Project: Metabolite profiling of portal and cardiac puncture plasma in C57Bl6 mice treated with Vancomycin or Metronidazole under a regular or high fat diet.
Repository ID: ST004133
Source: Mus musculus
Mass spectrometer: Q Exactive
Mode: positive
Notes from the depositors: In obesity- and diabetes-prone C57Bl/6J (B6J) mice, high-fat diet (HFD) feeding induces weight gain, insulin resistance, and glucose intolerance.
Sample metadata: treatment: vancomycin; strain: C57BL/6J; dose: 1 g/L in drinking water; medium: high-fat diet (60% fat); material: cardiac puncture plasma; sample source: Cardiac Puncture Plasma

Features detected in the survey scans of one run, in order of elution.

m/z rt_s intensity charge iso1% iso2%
216.031 357 1.2e6 1 9 5
230.246 357 1.0e6 1 15 -
224.111 357 2.1e5 - - -
200.091 357 1.8e5 - - -
792.546 357 1.7e5 - - -
182.047 357 2.0e5 - - -
331.037 358 6.0e5 - - -
615.450 358 2.6e5 2 60 -
459.200 358 3.1e5 1 31 -
529.703 358 2.1e5 - - -
402.355 358 1.9e5 1 27 -
231.169 358 2.0e6 1 12 -
369.136 358 2.4e5 1 21 -
278.246 359 3.6e5 1 24 -
474.253 359 2.3e5 1 36 -
172.205 359 2.4e5 - - -
171.148 360 5.9e5 - - -
339.204 360 5.4e5 1 21 -
150.054 360 3.1e5 1 9 -
314.303 360 2.6e5 1 22 -
80.020 360 2.7e5 - - -
626.153 360 3.5e5 1 34 42
460.237 360 2.2e5 1 23 -
218.047 361 1.5e6 - - -
509.157 361 7.5e5 1 20 -
124.086 361 4.5e5 - - -
113.053 361 2.3e5 - - -
282.047 362 2.5e5 1 16 -
320.292 362 2.2e5 1 20 -
510.355 362 1.7e5 3 88 -
130.060 362 4.9e5 - - -
188.151 362 1.8e5 - - -
182.189 362 3.3e5 - - -
630.165 362 2.7e5 1 30 -
463.813 362 1.9e5 - - -
465.811 363 5.7e5 - - -
467.809 363 5.5e5 1 17 36
353.220 363 1.8e6 1 25 -
195.148 363 2.7e5 - - -
355.120 363 2.4e5 - - -
186.221 363 5.4e5 1 18 -
202.215 363 6.3e5 - - -
262.036 363 2.2e5 - - -
96.769 363 2.0e5 - - -
139.020 363 2.0e5 - - -
139.122 363 1.7e5 - - -
409.063 364 1.2e6 1 19 7
163.132 364 6.8e5 - - -
773.154 364 6.0e5 1 35 18
198.184 364 5.1e5 - - -
425.037 364 4.9e5 1 20 18
391.072 364 2.2e5 - - -
434.154 364 1.8e5 - - -
306.240 364 2.1e5 1 16 -
302.212 365 2.1e6 1 18 5
245.073 365 3.9e5 - - -
246.093 365 2.1e5 - - -
637.463 365 3.0e5 2 52 -
295.285 365 3.4e5 - - -
319.220 366 2.3e5 1 14 -
250.078 366 1.3e6 - - -
202.052 366 5.2e5 1 14 -
183.185 366 2.2e5 - - -
144.981 367 2.0e6 - - -
300.197 367 1.5e6 1 17 5
432.277 367 1.3e6 1 20 -
87.055 367 2.6e5 - - -
430.227 367 8.7e5 1 18 2
124.086 367 4.7e5 - - -
171.185 367 1.8e5 - - -
628.323 367 3.3e5 1 36 -
80.020 367 2.0e5 - - -
231.115 368 6.8e5 - - -
140.999 368 3.0e5 1 5 -
300.287 368 3.8e5 1 20 -
477.167 368 3.1e5 1 22 -
173.106 368 1.5e6 - - -
102.127 368 6.6e5 - - -
274.089 368 5.6e5 1 13 5
228.096 369 1.3e6 1 9 -
150.057 369 1.2e6 - - -
521.254 369 2.0e5 1 27 -
245.088 369 7.1e5 - - -
124.086 369 5.1e5 1 8 -
136.075 369 4.5e5 - - -
175.125 369 2.7e5 1 12 -
516.298 369 1.2e6 1 26 -
206.080 369 5.1e5 1 12 -
102.127 369 7.1e5 1 9 -
173.077 369 3.4e5 1 7 -
146.979 370 1.2e6 - - -
101.070 370 4.9e5 1 6 -
276.197 370 2.1e5 1 16 -
292.225 370 2.4e5 1 20 -
81.017 370 1.1e6 - - -
75.099 370 1.9e5 - - -
360.147 370 1.8e5 1 16 -
264.078 371 1.3e6 1 14 5
124.075 371 3.7e5 1 10 -
280.073 371 2.6e5 - - -
